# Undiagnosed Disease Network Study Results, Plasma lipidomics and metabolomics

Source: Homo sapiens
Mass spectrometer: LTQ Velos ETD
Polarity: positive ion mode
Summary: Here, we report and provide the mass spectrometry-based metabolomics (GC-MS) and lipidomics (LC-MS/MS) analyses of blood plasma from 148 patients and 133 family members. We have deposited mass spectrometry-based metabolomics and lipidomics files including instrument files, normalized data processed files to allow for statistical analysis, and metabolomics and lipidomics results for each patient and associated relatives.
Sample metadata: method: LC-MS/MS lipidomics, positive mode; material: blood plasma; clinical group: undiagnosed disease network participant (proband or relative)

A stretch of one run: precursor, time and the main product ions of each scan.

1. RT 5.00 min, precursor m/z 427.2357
             Peak m/z    Relative intensity
===========================================
             129.0587                    13
             237.0518                    15
             239.2286                    12
             267.1526                    10
             269.1446                    38
             283.3109                    10
             315.2741                    13
             339.2923                    13
             343.3157                    12
             353.3055                    11
             367.2142                    23
             369.3051                    22
             381.2583                    18
             385.0084                    15
             391.2307                    11
             409.1986                   100
             410.2835                    41
             418.1400                    17

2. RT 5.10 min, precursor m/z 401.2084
             Peak m/z    Relative intensity
===========================================
             189.0007                    43
             239.2166                    10
             241.1000                    13
             245.0040                   100
             255.1094                    11
             269.2231                     9
             271.0349                    14
             300.3202                    10
             301.1937                    25
             313.2543                    24
             323.0494                    10
             327.0707                    11
             331.3020                    13
             343.1577                    10
             345.1880                    25
             365.1989                    16
             383.1118                    80
             392.7303                    11

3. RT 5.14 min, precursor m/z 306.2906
             Peak m/z    Relative intensity
===========================================
              83.1182                     8
             100.0476                    16
             124.0755                    16
             138.0905                    14
             139.0420                    12
             169.1122                    11
             193.1996                    10
             197.2330                    10
             219.1566                     8
             219.9182                    11
             220.9723                    12
             246.1300                    39
             261.1418                    10
             271.1597                    15
             275.2568                     9
             278.0818                    16
             288.1848                   100
             289.1167                    76

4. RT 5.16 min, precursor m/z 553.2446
             Peak m/z    Relative intensity
===========================================
             379.2325                     5
             422.1500                     5
             450.9698                     4
             454.9445                     6
             493.0213                    24
             494.1022                     9
             495.0921                   100
             507.3032                     5
             517.1315                     6
             523.2151                     5
             534.2837                     7
             535.3240                    27
             541.6022                     7

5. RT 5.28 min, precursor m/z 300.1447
             Peak m/z    Relative intensity
===========================================
              88.0245                     8
              97.1195                     7
             101.0733                     9
             153.9441                    11
             177.0335                     7
             196.8471                    12
             199.0715                    14
             200.9597                    14
             212.1715                     7
             213.1116                    19
             219.2668                     7
             225.2436                     7
             240.1432                    26
             241.1295                    26
             267.2637                    14
             268.2214                    10
             282.2967                    72
             283.2528                   100

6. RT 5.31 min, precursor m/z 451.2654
             Peak m/z    Relative intensity
===========================================
             250.2659                     8
             265.1351                    10
             353.0097                    15
             365.8750                    12
             366.9105                     8
             386.7083                     9
             390.7224                    15
             393.1033                    16
             395.0547                    17
             397.2872                     8
             405.2454                    10
             407.2250                    18
             410.0892                    16
             415.2827                    35
             419.2479                    14
             433.1986                   100
             434.2986                     8
             442.7122                    42

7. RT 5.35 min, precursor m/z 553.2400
             Peak m/z    Relative intensity
===========================================
             422.2803                    12
             423.1135                    18
             429.3886                     7
             433.1950                     7
             447.2154                     8
             455.1362                    15
             465.2293                    14
             480.4442                    10
             491.1759                     8
             493.0162                    52
             495.1215                   100
             495.7935                     7
             498.8467                    13
             507.9870                     7
             517.3153                    28
             521.2332                    11
             534.5513                    53
             535.3682                    56

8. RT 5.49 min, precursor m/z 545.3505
             Peak m/z    Relative intensity
===========================================
             138.9264                    13
             208.9843                    21
             289.3169                    12
             323.1690                    16
             325.2220                    13
             355.2401                    13
             415.1782                    30
             458.3254                    16
             469.3752                    13
             471.0989                    21
             485.0657                    40
             486.0723                    17
             487.1913                    30
             491.1948                    18
             499.3173                    12
             501.1144                    23
             527.2736                   100
             528.1160                    63

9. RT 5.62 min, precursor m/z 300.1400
             Peak m/z    Relative intensity
===========================================
              88.0873                     8
             157.9387                     9
             165.1333                     9
             200.0636                    16
             212.0916                    17
             215.0521                     7
             226.1463                    10
             227.0630                     8
             228.1179                    17
             240.1372                    45
             241.0930                    14
             254.1696                    12
             257.9915                    13
             262.9533                     8
             268.2830                    11
             272.1819                    15
             282.2511                   100
             283.2406                    96

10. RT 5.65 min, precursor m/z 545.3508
             Peak m/z    Relative intensity
===========================================
             136.9783                    12
             185.9920                    16
             297.1931                    11
             415.3112                    14
             451.1971                    11
             457.2359                    16
             471.2795                    16
             482.2657                    10
             485.0594                    46
             487.1864                    21
             502.1232                    11
             511.2000                    17
             513.4011                    10
             526.3447                    13
             527.2955                   100
             528.2250                    17
             529.1284                    10
             536.8752                    16

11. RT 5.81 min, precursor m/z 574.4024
             Peak m/z    Relative intensity
===========================================
             378.3506                     8
             420.3482                    10
             431.2943                    20
             451.4538                    11
             452.3189                    15
             487.3369                   100
             489.0424                    15
             513.8456                    18
             515.2264                     9
             516.3278                    23
             525.5284                     8
             529.3452                     8
             538.4023                    20
             539.2733                    21
             542.3865                     9
             555.4768                    14
             556.2905                    76
             557.3096                    53

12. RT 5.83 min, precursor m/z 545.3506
             Peak m/z    Relative intensity
===========================================
             184.0336                    37
             185.0615                    35
             186.0457                    16
             221.0041                    28
             340.9218                    25
             355.2191                    13
             415.1956                    13
             431.2423                    13
             460.2718                    12
             471.2571                    22
             483.2256                    17
             485.1348                    54
             487.2617                    23
             489.0031                    14
             526.3184                    92
             527.3151                   100
             528.1790                    16
             536.0645                    13

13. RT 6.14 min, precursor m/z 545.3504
             Peak m/z    Relative intensity
===========================================
             184.1439                    27
             185.1624                    15
             343.4179                    15
             360.3133                    29
             415.3498                    18
             467.3862                    16
             471.2724                    15
             483.2216                    19
             484.2589                    19
             485.1954                    27
             486.2313                    14
             499.7103                    21
             501.3841                    15
             509.1610                    15
             524.9581                    25
             526.3686                    50
             527.3094                   100
             528.0214                    13

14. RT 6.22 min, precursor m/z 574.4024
             Peak m/z    Relative intensity
===========================================
             375.1194                     4
             431.1943                    28
             487.1672                   100
             555.3536                     6
             556.2463                     9
             557.2110                     5

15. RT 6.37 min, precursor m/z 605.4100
             Peak m/z    Relative intensity
===========================================
             367.1726                     5
             545.1738                     7
             546.2963                    23
             547.3212                   100
             587.3757                    12
             588.3755                    12
             605.4086                    11

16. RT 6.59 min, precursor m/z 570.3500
             Peak m/z    Relative intensity
===========================================
             104.1069                    30
             105.1101                     6
             184.0735                   100
             185.0772                    22
             186.0779                     9
             509.2044                    10
             552.3355                     5
             570.3447                     7

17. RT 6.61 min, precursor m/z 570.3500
             Peak m/z    Relative intensity
===========================================
             183.9588                    50
             184.9252                     7
             371.2038                    10
             509.1198                     7
             551.2525                    79
             552.2369                   100
             553.3164                    12

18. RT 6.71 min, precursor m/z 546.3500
             Peak m/z    Relative intensity
===========================================
             104.1069                    42
             105.1102                    13
             184.0736                   100
             185.0772                    33
             186.0779                    22
             485.2020                     5
             528.3349                    13
             546.3460                    42

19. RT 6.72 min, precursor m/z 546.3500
             Peak m/z    Relative intensity
===========================================
             184.0218                    35
             185.0353                    11
             186.0340                     4
             527.3418                   100
             528.3138                    64
             529.3149                     8

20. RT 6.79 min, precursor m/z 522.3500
             Peak m/z    Relative intensity
===========================================
             104.1069                    39
             105.1101                    13
             184.0735                   100
             185.0773                    38
             186.0778                    29
             504.3357                    10
             522.3457                    25

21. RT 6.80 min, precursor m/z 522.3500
             Peak m/z    Relative intensity
===========================================
             183.9919                    33
             185.0107                    13
             186.0052                     7
             503.2869                    63
             504.2677                   100

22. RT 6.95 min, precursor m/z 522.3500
             Peak m/z    Relative intensity
===========================================
             104.1070                    44
             105.1102                    12
             184.0736                   100
             185.0773                    38
             186.0780                    25
             458.4062                     6
             461.2052                     4
             504.3364                    11
             522.3463                    27

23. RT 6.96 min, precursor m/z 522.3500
             Peak m/z    Relative intensity
===========================================
             183.9986                    23
             185.0044                    10
             186.0004                     6
             486.4381                     4
             503.3435                    37
             504.2908                   100

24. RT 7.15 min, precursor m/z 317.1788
             Peak m/z    Relative intensity
===========================================
             123.0918                    11
             127.0267                    13
             163.0745                     9
             171.2090                     9
             189.0827                    13
             197.1013                    15
             220.2081                    12
             235.2876                    13
             256.2468                    11
             257.1034                    22
             257.9920                    14
             259.1474                    27
             265.3136                    10
             271.3246                    11
             285.3037                    10
             286.8535                    35
             299.2036                   100
             300.1880                    32

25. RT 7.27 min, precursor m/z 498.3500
             Peak m/z    Relative intensity
===========================================
             104.1069                     6
             184.0735                   100
             185.0771                    44
             186.0778                    32

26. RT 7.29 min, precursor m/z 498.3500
             Peak m/z    Relative intensity
===========================================
             184.0138                   100
             184.9779                    43
             186.0118                    26
             478.2981                     4
             479.2949                    40
             480.2814                    97

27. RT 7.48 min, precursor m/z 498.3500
             Peak m/z    Relative intensity
===========================================
             104.1069                    38
             105.1101                    12
             184.0735                   100
             185.0771                    35
             186.0777                    21
             480.3356                     8
             498.3458                    19

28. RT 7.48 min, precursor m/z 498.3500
             Peak m/z    Relative intensity
===========================================
             104.0599                     8
             184.0306                    29
             185.0363                    10
             479.3364                   100
             480.3192                    39

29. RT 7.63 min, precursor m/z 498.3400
             Peak m/z    Relative intensity
===========================================
             104.1069                    40
             105.1102                    14
             184.0735                   100
             185.0771                    37
             186.0778                    25
             480.3347                     8
             498.3460                    16

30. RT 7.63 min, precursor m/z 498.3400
             Peak m/z    Relative intensity
===========================================
             104.0006                    12
             183.9640                    39
             184.9307                    14
             185.9598                     6
             478.2755                     4
             479.2585                   100
             480.2291                    84

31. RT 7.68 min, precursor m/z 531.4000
             Peak m/z    Relative intensity
===========================================
             104.1069                    54
             105.1102                    13
             184.0735                   100
             185.0772                    38
             186.0779                    24
             513.3940                    15
             531.4019                    73

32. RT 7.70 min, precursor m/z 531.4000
             Peak m/z    Relative intensity
===========================================
             184.0322                    37
             185.0041                    13
             186.0121                     6
             511.5042                     6
             512.3854                    69
             513.3676                   100

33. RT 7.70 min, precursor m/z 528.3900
             Peak m/z    Relative intensity
===========================================
             104.1069                    48
             105.9026                     6
             184.0737                   100
             375.4026                     7
             385.2458                     7
             397.9503                     6
             419.5146                     6
             449.2147                     7

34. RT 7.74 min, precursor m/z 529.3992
             Peak m/z    Relative intensity
===========================================
             184.0427                    48
             185.0173                     8
             511.3746                    96
             512.3453                   100

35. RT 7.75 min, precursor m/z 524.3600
             Peak m/z    Relative intensity
===========================================
             184.0135                    29
             185.0401                    11
             186.0294                     7
             504.3171                     4
             505.3686                    56
             506.3297                   100

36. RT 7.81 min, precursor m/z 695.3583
             Peak m/z    Relative intensity
===========================================
             184.0512                    39
             387.0856                    49
             432.6655                    35
             482.2395                    65
             507.4746                    33
             533.1943                    37
             565.3104                    67
             591.9608                   100
             607.4451                    53
             621.4205                    37
             635.4169                    47
             637.4616                    42
             659.1395                    96
             660.2836                    36
             676.4108                    41
             677.4131                    53
             686.6363                    95
             688.5398                    36

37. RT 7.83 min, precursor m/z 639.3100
             Peak m/z    Relative intensity
===========================================
             393.0865                     5
             394.0901                     8
             395.0921                     7
             526.1842                    14
             527.1869                    30
             582.2462                    23
             583.2495                   100
             639.3126                    17

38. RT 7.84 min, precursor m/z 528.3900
             Peak m/z    Relative intensity
===========================================
             104.1070                    51
             184.0736                   100
             510.3833                    15
             528.3943                    50

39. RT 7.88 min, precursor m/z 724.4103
             Peak m/z    Relative intensity
===========================================
             184.0742                     4
             393.0885                     5
             404.1060                     5
             443.3635                     4
             525.1746                    23
             581.2426                   100
             637.3060                    47

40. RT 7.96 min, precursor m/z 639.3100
             Peak m/z    Relative intensity
===========================================
             394.0898                     7
             395.0922                     7
             526.1838                    14
             527.1867                    30
             582.2463                    21
             583.2493                   100
             639.3123                    15

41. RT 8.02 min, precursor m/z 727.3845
             Peak m/z    Relative intensity
===========================================
             369.1825                    39
             557.2057                    17
             613.2699                    77
             614.2716                     7
             669.3320                   100
             670.3344                    13
             727.3884                     7

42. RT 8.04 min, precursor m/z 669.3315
             Peak m/z    Relative intensity
===========================================
             181.0265                    19
             245.0944                     8
             283.1103                    12
             313.1207                    30
             369.1832                   100
             370.1869                    12
             557.2082                    52
             558.2106                     9
             613.2708                    92
             614.2742                    19
             669.3331                    43

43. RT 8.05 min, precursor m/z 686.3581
             Peak m/z    Relative intensity
===========================================
             174.0320                     8
             189.0309                     5
             226.0634                    13
             230.0938                    25
             241.0622                    11
             245.0939                    26
             356.1977                     5
             369.1832                     9
             386.2094                   100
             401.2090                    84
             413.0243                     4
             457.1562                     8
             613.2678                     6
             669.3290                     7

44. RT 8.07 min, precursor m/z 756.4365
             Peak m/z    Relative intensity
===========================================
             313.1199                    10
             369.1825                    48
             557.2068                    26
             613.2692                    93
             669.3317                   100

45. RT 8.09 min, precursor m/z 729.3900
             Peak m/z    Relative intensity
===========================================
             128.1140                     5
             241.0765                     6
             369.1823                    18
             370.1854                    22
             371.1897                     8
             415.0126                     5
             558.2119                    13
             559.2186                    11
             613.2543                     8
             614.2711                    51
             615.2740                    67
             670.3351                    53
             671.3387                   100
             697.1953                     5

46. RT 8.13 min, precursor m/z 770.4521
             Peak m/z    Relative intensity
===========================================
             669.2480                   100
             670.2398                     7

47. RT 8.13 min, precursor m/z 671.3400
             Peak m/z    Relative intensity
===========================================
             181.0262                    26
             182.0298                     6
             245.0939                     8
             283.1097                    11
             284.1132                     9
             313.1202                    27
             314.1238                    25
             315.1261                     9
             369.1828                    68
             370.1864                    97
             371.1888                    38
             557.2080                    14
             558.2102                    56
             559.2126                    40
             613.2686                    11
             614.2726                   100
             615.2761                    91
             671.3387                    50

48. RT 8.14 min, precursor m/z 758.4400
             Peak m/z    Relative intensity
===========================================
              90.1187                     6
             184.0740                    17
             369.1819                    18
             370.1866                    20
             371.1901                    14
             557.2047                     4
             558.2094                    10
             559.2168                    13
             613.2678                     5
             614.2717                    38
             615.2764                    69
             670.3380                    31
             671.3390                   100
             673.3619                     6

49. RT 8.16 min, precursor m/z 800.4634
             Peak m/z    Relative intensity
===========================================
             348.0898                     7
             519.4581                     9
             600.5887                     8
             628.0375                     7
             669.3881                    40
             670.4699                   100
             671.3366                    21
             713.3932                     7
             715.3113                    23
             725.9015                    15
             740.4401                    13
             741.4681                    15
             761.3174                     9
             764.2712                     8
             767.3505                     7
             782.4537                    42
             783.4071                     7
             791.2440                    27

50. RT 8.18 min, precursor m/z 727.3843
             Peak m/z    Relative intensity
===========================================
             269.0081                     4
             313.1218                     8
             335.7085                     4
             335.7252                     4
             348.9647                     5
             369.1822                    30
             557.2122                    16
             558.1890                     6
             613.2699                    84
             669.3309                   100

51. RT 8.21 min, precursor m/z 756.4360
             Peak m/z    Relative intensity
===========================================
             313.1201                     8
             369.1825                    46
             557.2067                    26
             613.2693                    91
             669.3316                   100

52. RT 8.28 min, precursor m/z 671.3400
             Peak m/z    Relative intensity
===========================================
             181.0262                    20
             182.0297                     5
             245.0939                     7
             283.1099                     9
             284.1127                     8
             313.1200                    24
             314.1236                    22
             315.1257                     9
             369.1826                    56
             370.1863                    84
             371.1887                    43
             557.2079                    11
             558.2102                    45
             559.2124                    43
             613.2672                     7
             614.2725                    73
             615.2761                   100
             671.3306                    50

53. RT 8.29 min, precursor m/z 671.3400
             Peak m/z    Relative intensity
===========================================
             369.1570                     5
             370.1784                     7
             558.1807                     6
             559.1824                     5
             613.4132                    16
             614.2922                   100
             615.2060                    83

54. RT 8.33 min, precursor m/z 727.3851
             Peak m/z    Relative intensity
===========================================
             220.8229                     6
             251.9313                     6
             313.1158                     6
             350.3766                     6
             369.1831                    38
             436.4678                     6
             457.1375                     6
             536.4227                     5
             557.2060                    17
             605.9772                     6
             607.1528                     5
             613.2700                    83
             616.8201                     6
             629.1552                     6
             669.3306                   100

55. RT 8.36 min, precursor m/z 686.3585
             Peak m/z    Relative intensity
===========================================
             571.2549                     7
             601.2272                     6
             628.5096                     6
             651.4175                     5
             668.2601                    25
             669.2817                   100

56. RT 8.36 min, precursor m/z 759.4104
             Peak m/z    Relative intensity
===========================================
             184.0736                     7
             189.0313                     4
             241.0626                    12
             245.0939                    20
             401.2087                   100
             402.2123                    19
             701.3589                    12
             702.3619                     5

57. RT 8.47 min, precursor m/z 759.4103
             Peak m/z    Relative intensity
===========================================
             241.0623                    10
             245.0937                    16
             401.2087                   100
             701.3597                    13

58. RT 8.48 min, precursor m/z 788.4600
             Peak m/z    Relative intensity
===========================================
             241.0626                     7
             245.0939                    13
             371.1982                     5
             401.2088                   100
             701.3586                    27

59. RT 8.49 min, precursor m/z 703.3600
             Peak m/z    Relative intensity
===========================================
             189.0313                    29
             190.0348                    10
             241.0627                    31
             242.0662                    18
             243.0677                     4
             245.0939                    54
             246.0973                    32
             247.0994                     8
             401.2091                    69
             402.2125                   100
             403.2150                    43

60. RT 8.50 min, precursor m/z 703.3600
             Peak m/z    Relative intensity
===========================================
             245.0581                     4
             401.2826                    76
             402.1807                   100
             403.1309                    17
             646.2731                     8

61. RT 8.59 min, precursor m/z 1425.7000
             Peak m/z    Relative intensity
===========================================
             723.2134                    58
             724.2136                   100
             725.3145                    62

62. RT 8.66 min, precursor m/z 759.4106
             Peak m/z    Relative intensity
===========================================
             184.0730                     4
             241.0624                     9
             245.0939                    14
             371.1979                     5
             401.2088                   100
             701.3592                    12

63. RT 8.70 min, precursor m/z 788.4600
             Peak m/z    Relative intensity
===========================================
             184.0735                    34
             241.0630                     8
             245.0938                    10
             371.1976                     5
             401.2087                   100
             701.3583                    34

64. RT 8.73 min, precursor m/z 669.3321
             Peak m/z    Relative intensity
===========================================
             181.0262                    18
             245.0940                     8
             283.1098                    12
             313.1202                    31
             369.1827                   100
             501.1448                     4
             557.2072                    53
             613.2697                    92
             669.3319                    43

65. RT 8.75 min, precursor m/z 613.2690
             Peak m/z    Relative intensity
===========================================
             181.0265                     7
             189.0316                     5
             227.0475                     5
             245.0944                     9
             283.1102                    13
             313.1206                   100
             369.1832                    31
             501.1448                     8
             557.2078                    84
             613.2704                    39

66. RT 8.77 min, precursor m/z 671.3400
             Peak m/z    Relative intensity
===========================================
             181.0264                    25
             182.0300                     6
             245.0942                     8
             283.1100                    10
             284.1136                     8
             313.1205                    25
             314.1241                    23
             315.1265                     7
             369.1831                    64
             370.1867                    91
             371.1891                    31
             557.2081                    14
             558.2105                    56
             559.2129                    34
             613.2684                    13
             614.2730                   100
             615.2764                    77
             671.3375                    43

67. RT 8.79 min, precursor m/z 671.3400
             Peak m/z    Relative intensity
===========================================
             369.1569                     5
             370.1423                     6
             558.1498                     7
             613.5502                    22
             614.3024                   100
             615.1540                    46

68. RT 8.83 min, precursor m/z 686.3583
             Peak m/z    Relative intensity
===========================================
             343.1089                     9
             395.0732                     6
             431.1204                     9
             473.2251                     7
             569.4781                    11
             596.1573                     7
             601.1650                     7
             604.4412                    10
             625.3903                    15
             627.3717                     9
             628.4016                     9
             634.5535                     7
             648.3240                     7
             651.4086                     9
             654.4657                     6
             667.5836                     6
             668.4124                    27
             669.3998                   100

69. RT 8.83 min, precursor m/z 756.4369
             Peak m/z    Relative intensity
===========================================
             181.0263                     6
             283.1093                     6
             313.1202                    18
             369.1827                    49
             557.2069                    42
             613.2695                   100
             669.3318                    65

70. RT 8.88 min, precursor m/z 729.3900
             Peak m/z    Relative intensity
===========================================
             266.9897                     6
             599.2841                     5
             614.1191                    16
             641.2032                     5
             643.3850                     6
             644.4999                     7
             669.2487                    23
             670.2819                   100
             671.3615                    24
             693.9363                     5
             695.5737                     5
             710.4877                     7
             711.3907                     9
             712.3709                     5

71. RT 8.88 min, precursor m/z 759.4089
             Peak m/z    Relative intensity
===========================================
             127.0155                     9
             184.0736                    66
             185.0759                     5
             197.0577                     6
             227.0680                    56
             241.0629                    13
             245.0941                    15
             301.1548                     6
             363.1717                    13
             371.1939                     5
             401.2089                   100
             419.2351                     7
             575.3503                    48
             615.2781                     5
             616.2809                    12
             672.3445                     7
             691.3036                     5
             701.3583                    20

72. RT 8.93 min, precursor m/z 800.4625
             Peak m/z    Relative intensity
===========================================
             544.1825                    23
             547.2001                    25
             566.2096                    23
             657.5864                    30
             668.8212                    39
             670.4274                    44
             683.4279                    29
             713.3652                    26
             715.2615                    82
             737.0002                    25
             740.3831                    60
             741.4205                    46
             742.4733                    56
             764.5319                    46
             765.4214                    28
             768.8679                    30
             781.5110                    70
             782.5693                   100

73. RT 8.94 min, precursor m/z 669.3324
             Peak m/z    Relative intensity
===========================================
             181.0263                    18
             245.0941                     8
             283.1096                    12
             313.1201                    32
             369.1827                   100
             557.2072                    55
             613.2696                    93
             669.3320                    42

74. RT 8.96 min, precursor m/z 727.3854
             Peak m/z    Relative intensity
===========================================
             381.9644                     8
             445.3415                     5
             564.3104                     4
             613.2343                     5
             668.3635                     8
             669.2801                   100
             693.4681                     5
             695.5386                    12
             709.1268                     9
             710.0255                     6
